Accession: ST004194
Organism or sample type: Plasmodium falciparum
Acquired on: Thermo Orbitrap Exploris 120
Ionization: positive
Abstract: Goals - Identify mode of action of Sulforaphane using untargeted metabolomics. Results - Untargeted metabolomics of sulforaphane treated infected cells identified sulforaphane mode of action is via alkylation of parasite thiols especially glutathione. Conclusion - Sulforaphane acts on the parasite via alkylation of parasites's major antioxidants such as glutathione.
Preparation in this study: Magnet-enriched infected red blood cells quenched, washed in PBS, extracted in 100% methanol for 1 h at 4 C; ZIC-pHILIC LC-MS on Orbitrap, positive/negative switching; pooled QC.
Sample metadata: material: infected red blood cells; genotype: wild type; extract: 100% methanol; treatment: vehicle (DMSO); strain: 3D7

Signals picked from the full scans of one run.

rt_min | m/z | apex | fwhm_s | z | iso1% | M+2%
14.05 | 856.269 | 9.2e5 | 7 | - | - | -
14.05 | 952.633 | 8.9e5 | 10 | - | - | -
14.05 | 769.061 | 8.1e5 | 8 | - | - | -
14.05 | 709.970 | 5.4e5 | 12 | 1 | 73 | -
14.05 | 462.851 | 4.3e5 | 27 | - | - | -
14.05 | 122.081 | 3.6e5 | 12 | - | - | -
14.07 | 779.974 | 1.4e6 | 26 | - | - | -
14.07 | 659.825 | 9.8e5 | 16 | - | - | -
14.07 | 340.247 | 5.5e5 | 16 | - | - | -
14.07 | 856.370 | 5.5e5 | 22 | - | - | -
14.07 | 327.682 | 4.8e5 | 22 | - | - | -
14.07 | 708.636 | 4.0e5 | 12 | - | - | -
14.07 | 227.168 | 3.3e5 | 29 | - | - | -
14.08 | 857.571 | 2.1e6 | 16 | - | - | -
14.10 | 705.057 | 1.0e6 | 20 | - | - | -
14.10 | 769.242 | 9.3e5 | 21 | - | - | -
14.10 | 847.575 | 7.8e5 | 9 | - | - | -
14.10 | 340.273 | 6.8e5 | 27 | 2 | 42 | -
14.10 | 759.224 | 3.6e5 | 37 | - | - | -
14.10 | 705.473 | 3.5e5 | 7 | - | - | -
14.11 | 523.998 | 1.1e6 | 11 | - | - | -
14.11 | 857.972 | 4.5e5 | 8 | - | - | -
14.11 | 779.153 | 4.1e5 | 13 | - | - | -
14.11 | 537.166 | 3.6e5 | 50 | - | - | -
14.13 | 561.954 | 2.6e5 | 5 | - | - | -
14.15 | 160.901 | 4.1e5 | 10 | - | - | -
14.15 | 212.852 | 3.0e5 | 9 | - | - | -
14.16 | 823.366 | 3.2e5 | 5 | - | - | -
14.18 | 717.722 | 4.2e5 | 7 | - | - | -
14.19 | 845.867 | 4.6e5 | 11 | - | - | -
14.19 | 298.814 | 4.0e5 | 13 | - | - | -
14.19 | 777.971 | 3.3e5 | 4 | - | - | -
14.19 | 229.182 | 3.2e5 | 18 | - | - | -
14.21 | 340.246 | 5.6e5 | 19 | 2 | 43 | -
14.21 | 250.808 | 2.3e5 | 4 | - | - | -
14.22 | 100.076 | 2.5e5 | 19 | - | - | -
14.24 | 758.407 | 2.3e5 | 8 | - | - | -
14.25 | 769.151 | 4.7e5 | 8 | - | - | -
14.25 | 149.128 | 3.6e5 | 105 | - | - | -
14.25 | 227.183 | 2.9e5 | 20 | - | - | -
14.27 | 285.241 | 2.0e6 | 124 | - | - | -
14.27 | 349.766 | 5.9e5 | 17 | - | - | -
14.27 | 225.131 | 3.9e5 | 89 | - | - | -
14.28 | 360.241 | 2.5e5 | 11 | - | - | -
14.31 | 472.823 | 6.4e5 | 32 | - | - | -
14.31 | 132.115 | 3.6e5 | 11 | - | - | -
14.33 | 178.144 | 5.3e5 | 244 | - | - | -
14.33 | 857.671 | 5.1e5 | 9 | - | - | -
14.33 | 131.121 | 3.8e5 | 8 | - | - | -
14.33 | 783.061 | 3.2e5 | 6 | - | - | -
14.33 | 679.481 | 2.1e5 | 6 | - | - | -
14.34 | 952.634 | 3.1e5 | 10 | - | - | -
14.34 | 227.170 | 2.8e5 | 52 | - | - | -
14.34 | 131.114 | 2.5e5 | 16 | - | - | -
14.37 | 106.086 | 2.4e6 | 26 | - | - | -
14.37 | 678.655 | 2.7e5 | 23 | - | - | -
14.37 | 876.569 | 2.3e5 | 24 | - | - | -
14.39 | 476.744 | 4.6e5 | 29 | - | - | -
14.40 | 359.739 | 1.4e6 | 37 | - | - | -
14.40 | 856.069 | 2.6e5 | 4 | - | - | -
14.42 | 370.754 | 5.0e5 | 33 | - | - | -
14.42 | 814.569 | 2.2e5 | 18 | - | - | -
14.43 | 491.801 | 5.1e5 | 28 | - | - | -
14.43 | 637.357 | 3.8e5 | 42 | - | - | -
14.43 | 776.613 | 3.7e5 | 14 | - | - | -
14.45 | 376.788 | 4.4e5 | 28 | - | - | -
14.45 | 412.193 | 3.6e5 | 36 | - | - | -
14.46 | 178.873 | 1.9e6 | 24 | - | - | -
14.46 | 472.321 | 9.8e5 | 36 | - | - | -
14.46 | 638.701 | 4.8e5 | 27 | - | - | -
14.46 | 676.657 | 3.7e5 | 28 | - | - | -
14.46 | 79.831 | 3.3e5 | 25 | - | - | -
14.46 | 713.725 | 3.0e5 | 6 | - | - | -
14.48 | 425.205 | 2.8e6 | 26 | 1 | 19 | 8
14.48 | 79.719 | 9.1e5 | 29 | - | - | -
14.48 | 232.842 | 7.3e5 | 25 | - | - | -
14.48 | 439.221 | 5.6e5 | 21 | - | - | -
14.48 | 316.786 | 5.3e5 | 31 | - | - | -
14.48 | 414.744 | 4.5e5 | 29 | - | - | -
14.48 | 514.700 | 2.6e5 | 26 | - | - | -
14.48 | 276.832 | 2.5e5 | 24 | - | - | -
14.50 | 314.788 | 1.6e6 | 30 | - | - | -
14.50 | 96.928 | 1.2e6 | 19 | - | - | -
14.50 | 651.373 | 3.8e5 | 28 | - | - | -
14.50 | 576.700 | 2.7e5 | 30 | - | - | -
14.50 | 372.752 | 2.5e5 | 23 | - | - | -
14.50 | 266.658 | 2.2e5 | 8 | - | - | -
14.51 | 717.973 | 2.5e5 | 7 | - | - | -
14.53 | 411.189 | 1.6e6 | 42 | - | - | -
14.54 | 453.370 | 2.8e5 | 50 | - | - | -
14.56 | 205.155 | 2.4e5 | 14 | - | - | -
14.57 | 214.647 | 4.3e5 | 10 | - | - | -
14.59 | 800.435 | 4.7e5 | 7 | - | - | -
14.59 | 252.049 | 2.9e5 | 37 | - | - | -
14.59 | 229.652 | 2.3e5 | 7 | - | - | -
14.60 | 130.159 | 2.2e5 | 19 | - | - | -
14.62 | 243.981 | 4.1e5 | 30 | - | - | -
14.62 | 340.249 | 3.1e5 | 6 | - | - | -
14.62 | 102.128 | 2.1e5 | 73 | - | - | -
14.62 | 421.174 | 2.1e5 | 39 | - | - | -
14.65 | 229.182 | 2.6e5 | 13 | - | - | -
14.65 | 360.241 | 2.3e5 | 18 | - | - | -
14.65 | 713.559 | 2.3e5 | 5 | - | - | -
14.66 | 188.176 | 2.8e5 | 60 | - | - | -
14.66 | 111.055 | 2.2e5 | 16 | - | - | -
14.66 | 243.158 | 2.1e5 | 5 | - | - | -
14.68 | 179.630 | 7.7e5 | 12 | - | - | -
14.69 | 779.610 | 7.0e5 | 5 | - | - | -
14.72 | 370.253 | 6.5e5 | 12 | - | - | -
14.74 | 185.128 | 1.0e6 | 13 | 2 | 18 | -
14.74 | 146.165 | 6.4e5 | 61 | - | - | -
14.75 | 679.548 | 2.3e5 | 23 | - | - | -
14.80 | 412.797 | 3.2e5 | 36 | - | - | -
14.80 | 713.391 | 3.1e5 | 16 | - | - | -
14.80 | 227.182 | 2.4e5 | 27 | - | - | -
14.80 | 277.660 | 2.4e5 | 21 | - | - | -
14.82 | 212.852 | 2.7e5 | 10 | - | - | -
14.83 | 259.165 | 2.5e5 | 56 | - | - | -
14.85 | 277.158 | 8.5e5 | 21 | - | - | -
14.85 | 251.054 | 4.4e5 | 35 | - | - | -
14.85 | 298.814 | 2.6e5 | 26 | - | - | -
14.86 | 160.901 | 3.9e5 | 14 | - | - | -
14.88 | 252.049 | 3.2e5 | 7 | - | - | -
14.88 | 679.549 | 2.5e5 | 26 | - | - | -
14.89 | 309.166 | 1.2e6 | 24 | - | - | -
14.89 | 351.251 | 9.5e5 | 33 | 2 | 49 | -
14.89 | 340.273 | 4.2e5 | 25 | - | - | -
14.89 | 347.122 | 3.1e5 | 13 | - | - | -
14.89 | 227.183 | 2.8e5 | 20 | - | - | -
14.89 | 105.104 | 2.6e5 | 24 | - | - | -
14.89 | 348.257 | 2.4e5 | 28 | - | - | -
14.91 | 526.373 | 2.5e5 | 41 | - | - | -
14.92 | 326.049 | 8.0e5 | 14 | - | - | -
14.92 | 340.246 | 4.4e5 | 28 | - | - | -
14.92 | 461.139 | 3.4e5 | 10 | - | - | -
14.92 | 115.123 | 3.1e5 | 75 | - | - | -
14.92 | 713.558 | 2.3e5 | 10 | - | - | -
14.94 | 118.086 | 3.0e6 | 119 | - | - | -
14.94 | 89.071 | 2.9e6 | 28 | - | - | -
14.94 | 72.081 | 2.3e6 | 55 | - | - | -
14.94 | 89.107 | 7.0e5 | 25 | - | - | -
14.94 | 252.050 | 3.6e5 | 6 | - | - | -
14.95 | 180.105 | 4.6e5 | 28 | - | - | -
14.97 | 701.494 | 2.7e6 | 32 | 1 | 34 | 10
14.97 | 175.144 | 2.3e6 | 9 | 1 | 9 | -
14.97 | 413.289 | 9.4e5 | 45 | 1 | 18 | -
14.97 | 476.329 | 8.5e5 | 33 | - | - | -
14.97 | 433.310 | 5.8e5 | 49 | - | - | -
14.97 | 229.182 | 3.7e5 | 12 | - | - | -
14.97 | 386.232 | 2.5e5 | 7 | - | - | -
14.97 | 537.137 | 2.4e5 | 7 | - | - | -
14.98 | 556.443 | 2.4e5 | 28 | - | - | -
15.00 | 472.357 | 2.5e5 | 72 | - | - | -
15.04 | 252.163 | 1.7e6 | 9 | 2 | 23 | -
15.04 | 298.187 | 7.2e5 | 11 | 1 | 19 | -
15.06 | 114.066 | 2.4e5 | 66 | - | - | -
15.06 | 86.096 | 2.1e5 | 70 | - | - | -
15.08 | 475.326 | 2.9e6 | 35 | - | - | -
15.09 | 74.096 | 2.6e6 | 144 | - | - | -
15.09 | 130.086 | 6.3e5 | 12 | - | - | -
15.09 | 372.249 | 5.4e5 | 64 | - | - | -
15.09 | 311.208 | 5.2e5 | 14 | - | - | -
15.09 | 475.873 | 3.4e5 | 18 | 2 | 77 | -
15.09 | 167.089 | 3.2e5 | 66 | - | - | -
15.09 | 227.183 | 2.7e5 | 39 | - | - | -
15.11 | 413.790 | 5.0e5 | 47 | - | - | -
15.11 | 167.093 | 3.2e5 | 43 | - | - | -
15.11 | 375.240 | 2.6e5 | 63 | - | - | -
15.11 | 229.182 | 2.2e5 | 23 | - | - | -
15.12 | 189.155 | 2.5e5 | 6 | - | - | -
15.14 | 714.977 | 2.5e5 | 10 | - | - | -
15.15 | 279.093 | 2.3e5 | 57 | - | - | -
15.17 | 104.105 | 4.1e5 | 14 | - | - | -
15.18 | 89.071 | 3.0e6 | 24 | - | - | -
15.18 | 118.086 | 2.8e6 | 9 | - | - | -
15.18 | 72.044 | 9.7e5 | 54 | - | - | -
15.18 | 133.133 | 6.1e5 | 97 | - | - | -
15.18 | 614.421 | 6.0e5 | 61 | - | - | -
15.18 | 180.105 | 4.0e5 | 4 | - | - | -
15.18 | 679.550 | 2.2e5 | 22 | - | - | -
15.20 | 432.307 | 1.9e6 | 62 | - | - | -
15.20 | 724.570 | 1.8e6 | 41 | 1 | 45 | -
15.20 | 599.402 | 1.7e6 | 157 | - | - | -
15.20 | 418.291 | 1.7e6 | 43 | 1 | 20 | -
15.20 | 272.233 | 9.2e5 | 55 | 1 | 16 | -
15.20 | 117.139 | 6.5e5 | 73 | - | - | -
15.20 | 267.108 | 2.7e5 | 22 | - | - | -
15.20 | 598.418 | 2.5e5 | 58 | - | - | -
15.20 | 168.086 | 2.3e5 | 44 | - | - | -
15.21 | 337.899 | 1.3e6 | 8 | - | - | -
15.23 | 342.855 | 3.6e5 | 8 | - | - | -
15.23 | 714.893 | 2.3e5 | 8 | - | - | -
15.23 | 354.926 | 2.2e5 | 8 | - | - | -
15.24 | 212.088 | 2.7e5 | 16 | - | - | -
15.26 | 714.727 | 2.9e5 | 16 | - | - | -
15.27 | 123.040 | 2.7e5 | 33 | - | - | -
15.30 | 234.077 | 9.3e5 | 29 | 1 | 12 | -
15.30 | 310.075 | 4.3e5 | 15 | - | - | -
15.32 | 395.215 | 3.6e5 | 31 | - | - | -
15.32 | 340.247 | 2.6e5 | 16 | - | - | -
15.33 | 116.071 | 2.0e6 | 8 | 1 | 6 | -
15.33 | 115.087 | 7.8e5 | 8 | - | - | -
15.33 | 180.105 | 4.2e5 | 24 | - | - | -
15.33 | 344.185 | 3.1e5 | 6 | - | - | -
15.33 | 268.104 | 2.5e5 | 144 | - | - | -
15.35 | 118.086 | 2.6e6 | 6 | - | - | -
15.35 | 212.102 | 2.5e5 | 31 | - | - | -
15.35 | 340.275 | 2.1e5 | 18 | - | - | -
15.38 | 91.095 | 2.6e5 | 42 | - | - | -
15.40 | 227.168 | 2.7e5 | 37 | - | - | -
15.41 | 300.265 | 3.5e5 | 46 | - | - | -
15.41 | 227.169 | 2.1e5 | 25 | - | - | -
15.43 | 262.888 | 9.7e5 | 11 | - | - | -
15.44 | 514.858 | 8.8e5 | 7 | - | - | -
15.44 | 519.814 | 3.3e5 | 7 | - | - | -
15.44 | 274.959 | 3.1e5 | 8 | - | - | -
15.46 | 88.076 | 1.0e6 | 22 | - | - | -
15.46 | 212.089 | 3.6e5 | 17 | - | - | -
15.46 | 161.128 | 3.4e5 | 14 | - | - | -
15.46 | 284.870 | 2.9e5 | 14 | - | - | -
15.46 | 278.862 | 2.2e5 | 12 | - | - | -
15.60 | 147.113 | 8.4e5 | 4 | - | - | -
15.69 | 74.096 | 2.5e6 | 10 | - | - | -
15.72 | 189.135 | 4.3e5 | 13 | - | - | -
15.73 | 169.095 | 3.8e5 | 13 | - | - | -
15.73 | 212.089 | 3.0e5 | 27 | - | - | -
15.73 | 191.077 | 2.2e5 | 15 | - | - | -
15.76 | 129.102 | 4.8e5 | 18 | - | - | -
15.76 | 293.218 | 3.6e5 | 9 | - | - | -
15.76 | 147.110 | 2.7e5 | 9 | - | - | -
15.78 | 423.183 | 2.2e5 | 13 | - | - | -
15.80 | 434.199 | 1.2e6 | 12 | 1 | 16 | 9
15.80 | 315.188 | 2.7e5 | 12 | - | - | -
15.80 | 102.091 | 2.7e5 | 20 | - | - | -
15.81 | 84.081 | 2.0e6 | 13 | 1 | 7 | -
15.81 | 212.089 | 2.6e5 | 21 | - | - | -
15.81 | 148.110 | 2.4e5 | 11 | - | - | -
15.83 | 337.172 | 2.9e5 | 24 | - | - | -
15.84 | 156.077 | 3.3e5 | 54 | - | - | -
15.92 | 104.071 | 9.4e5 | 9 | - | - | -
15.92 | 250.051 | 5.5e5 | 24 | 1 | 9 | -
16.06 | 233.124 | 5.7e5 | 16 | 1 | 10 | -
16.10 | 166.089 | 1.9e6 | 17 | - | - | -
16.12 | 88.076 | 9.5e5 | 34 | - | - | -
16.14 | 89.071 | 1.5e6 | 123 | - | - | -
16.15 | 118.086 | 2.0e6 | 9 | - | - | -
16.17 | 280.121 | 2.6e5 | 41 | - | - | -
16.18 | 212.089 | 3.4e5 | 25 | - | - | -
16.26 | 104.071 | 1.1e6 | 23 | 1 | 6 | -
16.29 | 171.113 | 1.4e6 | 97 | - | - | -
16.29 | 175.119 | 9.2e5 | 5 | - | - | -
16.30 | 166.089 | 2.0e6 | 20 | - | - | -
16.30 | 102.055 | 6.2e5 | 56 | - | - | -
16.37 | 212.088 | 4.1e5 | 15 | - | - | -
16.40 | 118.086 | 2.3e6 | 15 | - | - | -
16.43 | 88.076 | 9.9e5 | 12 | - | - | -
16.49 | 70.065 | 3.1e5 | 7 | - | - | -
16.50 | 175.113 | 6.9e5 | 8 | - | - | -
16.54 | 194.084 | 3.7e5 | 96 | - | - | -
16.55 | 145.133 | 4.0e5 | 127 | - | - | -
16.57 | 70.065 | 3.7e5 | 5 | - | - | -
16.57 | 97.076 | 2.5e5 | 106 | - | - | -
16.60 | 175.122 | 2.5e6 | 5 | 1 | 15 | -
16.60 | 175.128 | 3.3e5 | 17 | - | - | -
16.61 | 175.114 | 1.5e6 | 13 | - | - | -
16.61 | 212.088 | 6.3e5 | 22 | - | - | -
16.63 | 118.086 | 2.7e6 | 14 | - | - | -
16.63 | 130.097 | 1.7e6 | 8 | - | - | -
16.63 | 88.076 | 1.2e6 | 6 | - | - | -
16.63 | 523.342 | 4.8e5 | 11 | 1 | 18 | -
16.63 | 389.255 | 4.6e5 | 242 | - | - | -
16.63 | 419.295 | 3.0e5 | 78 | - | - | -
16.63 | 146.165 | 2.1e5 | 32 | - | - | -
16.64 | 176.116 | 2.9e6 | 20 | 1 | 7 | -
16.64 | 116.071 | 1.6e6 | 23 | 1 | 6 | -
16.64 | 158.092 | 1.3e6 | 18 | - | - | -
16.64 | 70.065 | 5.7e5 | 13 | - | - | -
16.64 | 371.213 | 5.5e5 | 13 | - | - | -
16.64 | 112.087 | 4.9e5 | 28 | - | - | -
16.66 | 238.115 | 2.7e5 | 26 | - | - | -
16.67 | 175.124 | 1.6e6 | 19 | - | - | -
16.67 | 197.101 | 5.6e5 | 24 | - | - | -
16.69 | 462.205 | 1.0e6 | 25 | 1 | 18 | -
16.69 | 289.097 | 7.3e5 | 113 | - | - | -
16.69 | 157.108 | 6.2e5 | 18 | - | - | -
16.69 | 350.234 | 5.0e5 | 15 | - | - | -
16.69 | 175.132 | 2.4e5 | 18 | - | - | -
16.70 | 175.131 | 3.7e5 | 6 | - | - | -
16.70 | 388.212 | 2.4e5 | 24 | - | - | -
16.70 | 371.200 | 2.3e5 | 15 | - | - | -
16.72 | 212.090 | 7.3e5 | 11 | - | - | -
16.72 | 175.127 | 4.4e5 | 9 | - | - | -
16.72 | 560.318 | 2.6e5 | 18 | - | - | -
16.72 | 175.102 | 2.3e5 | 16 | - | - | -
16.73 | 171.113 | 2.0e6 | 29 | - | - | -
16.73 | 166.089 | 1.9e6 | 61 | - | - | -
16.73 | 88.076 | 9.8e5 | 12 | - | - | -
16.73 | 127.098 | 6.1e5 | 14 | - | - | -
16.73 | 289.093 | 4.6e5 | 75 | - | - | -
16.73 | 194.084 | 4.5e5 | 7 | - | - | -
16.73 | 175.106 | 3.1e5 | 6 | - | - | -
16.73 | 213.092 | 2.6e5 | 67 | - | - | -
16.75 | 118.086 | 2.4e6 | 15 | - | - | -
16.75 | 212.089 | 7.3e5 | 18 | - | - | -
16.76 | 355.223 | 2.8e5 | 56 | - | - | -
16.80 | 290.089 | 6.7e5 | 108 | - | - | -
16.80 | 114.055 | 2.4e5 | 106 | - | - | -
16.81 | 194.084 | 3.6e5 | 5 | - | - | -
16.87 | 597.295 | 3.4e5 | 29 | - | - | -
16.87 | 89.107 | 3.2e5 | 127 | - | - | -
16.92 | 118.086 | 2.6e6 | 23 | - | - | -
16.92 | 171.113 | 2.0e6 | 10 | - | - | -
16.92 | 146.081 | 3.1e5 | 185 | - | - | -
16.96 | 104.071 | 1.3e6 | 18 | - | - | -
16.96 | 241.155 | 4.7e5 | 112 | - | - | -
16.98 | 299.712 | 2.6e5 | 43 | - | - | -
17.00 | 123.055 | 1.6e6 | 45 | 1 | 7 | -
17.01 | 171.113 | 2.4e6 | 18 | - | - | -
17.01 | 102.055 | 1.1e6 | 45 | - | - | -
17.01 | 128.071 | 7.9e5 | 195 | - | - | -
17.03 | 186.124 | 4.4e5 | 103 | - | - | -
17.04 | 239.139 | 7.4e5 | 116 | - | - | -
17.04 | 284.197 | 4.8e5 | 63 | - | - | -
17.06 | 113.107 | 5.9e5 | 63 | - | - | -
17.06 | 245.186 | 3.4e5 | 115 | - | - | -
17.07 | 87.092 | 3.9e5 | 116 | - | - | -
17.10 | 255.097 | 2.1e5 | 37 | - | - | -
17.12 | 212.089 | 8.2e5 | 28 | - | - | -
17.13 | 122.081 | 6.4e5 | 55 | - | - | -
17.18 | 97.991 | 2.5e5 | 66 | - | - | -
17.20 | 86.060 | 3.2e5 | 65 | - | - | -
17.20 | 333.151 | 2.4e5 | 45 | - | - | -
17.20 | 190.107 | 2.2e5 | 109 | - | - | -
17.23 | 104.107 | 5.8e5 | 4 | - | - | -
17.23 | 212.104 | 3.2e5 | 13 | - | - | -
17.26 | 460.338 | 2.8e5 | 100 | - | - | -
17.29 | 88.076 | 1.0e6 | 67 | - | - | -
17.30 | 310.075 | 2.3e5 | 56 | - | - | -
17.33 | 238.099 | 4.0e5 | 186 | - | - | -
17.33 | 100.039 | 2.4e5 | 108 | - | - | -
17.33 | 172.116 | 2.3e5 | 93 | - | - | -
17.35 | 118.086 | 2.5e6 | 8 | - | - | -
17.37 | 257.153 | 1.4e6 | 66 | - | - | -
17.40 | 83.060 | 3.3e5 | 118 | - | - | -
17.41 | 194.084 | 4.6e5 | 57 | - | - | -
17.43 | 118.086 | 2.3e6 | 23 | - | - | -
17.43 | 104.071 | 1.3e6 | 49 | 1 | 5 | -
17.44 | 76.076 | 5.6e5 | 119 | - | - | -
17.49 | 212.106 | 2.6e5 | 36 | - | - | -
17.51 | 212.090 | 1.1e6 | 7 | - | - | -
17.52 | 271.144 | 2.2e5 | 48 | - | - | -
17.57 | 212.089 | 8.0e5 | 46 | - | - | -
17.58 | 172.097 | 2.1e5 | 73 | - | - | -
17.60 | 102.055 | 1.6e6 | 44 | - | - | -
17.60 | 212.102 | 9.3e5 | 58 | - | - | -
17.61 | 212.090 | 6.4e5 | 11 | - | - | -
17.61 | 250.051 | 5.6e5 | 45 | - | - | -
17.63 | 214.099 | 7.8e5 | 78 | - | - | -
17.69 | 234.077 | 1.2e6 | 55 | - | - | -
17.69 | 166.050 | 5.5e5 | 58 | - | - | -
17.69 | 211.108 | 3.3e5 | 56 | - | - | -
17.71 | 171.113 | 2.4e6 | 35 | - | - | -
17.71 | 307.212 | 6.9e5 | 18 | 2 | 37 | -
17.71 | 268.154 | 4.3e5 | 8 | - | - | -
17.71 | 311.185 | 4.2e5 | 11 | - | - | -
17.71 | 183.065 | 3.5e5 | 6 | - | - | -
17.71 | 221.117 | 2.7e5 | 4 | - | - | -
17.71 | 392.228 | 2.4e5 | 9 | - | - | -
17.72 | 226.180 | 2.1e6 | 10 | - | - | -
17.72 | 340.249 | 1.5e6 | 6 | - | - | -
17.72 | 277.180 | 8.8e5 | 8 | - | - | -
17.72 | 244.191 | 8.3e5 | 12 | - | - | -
17.72 | 289.249 | 4.5e5 | 8 | - | - | -
17.72 | 415.246 | 3.7e5 | 14 | - | - | -
17.72 | 239.128 | 3.5e5 | 6 | - | - | -
17.72 | 295.190 | 3.3e5 | 6 | - | - | -
17.72 | 332.207 | 3.0e5 | 6 | - | - | -
17.72 | 356.243 | 3.0e5 | 8 | - | - | -
17.72 | 348.217 | 2.9e5 | 6 | - | - | -
17.72 | 139.050 | 2.8e5 | 7 | - | - | -
17.72 | 165.055 | 2.6e5 | 5 | - | - | -
17.72 | 374.254 | 2.1e5 | 8 | - | - | -
17.72 | 334.752 | 2.1e5 | 5 | - | - | -
17.75 | 194.118 | 6.6e5 | 123 | - | - | -
17.75 | 212.100 | 6.5e5 | 20 | - | - | -
17.75 | 74.060 | 6.2e5 | 128 | - | - | -
17.75 | 459.272 | 5.1e5 | 11 | - | - | -
17.75 | 420.296 | 2.9e5 | 12 | - | - | -
17.75 | 84.044 | 2.2e5 | 51 | - | - | -
17.77 | 382.780 | 2.6e5 | 6 | - | - | -
17.77 | 547.324 | 2.4e5 | 8 | - | - | -
17.77 | 413.298 | 2.4e5 | 18 | - | - | -
17.78 | 223.097 | 1.2e6 | 11 | - | - | -
17.78 | 526.874 | 4.0e5 | 21 | - | - | -
17.78 | 503.298 | 3.6e5 | 18 | - | - | -
17.78 | 308.091 | 3.6e5 | 11 | - | - | -
17.78 | 113.071 | 2.8e5 | 105 | - | - | -
17.78 | 658.475 | 2.3e5 | 15 | - | - | -
17.80 | 323.270 | 7.8e5 | 9 | - | - | -
17.80 | 177.055 | 6.2e5 | 6 | - | - | -
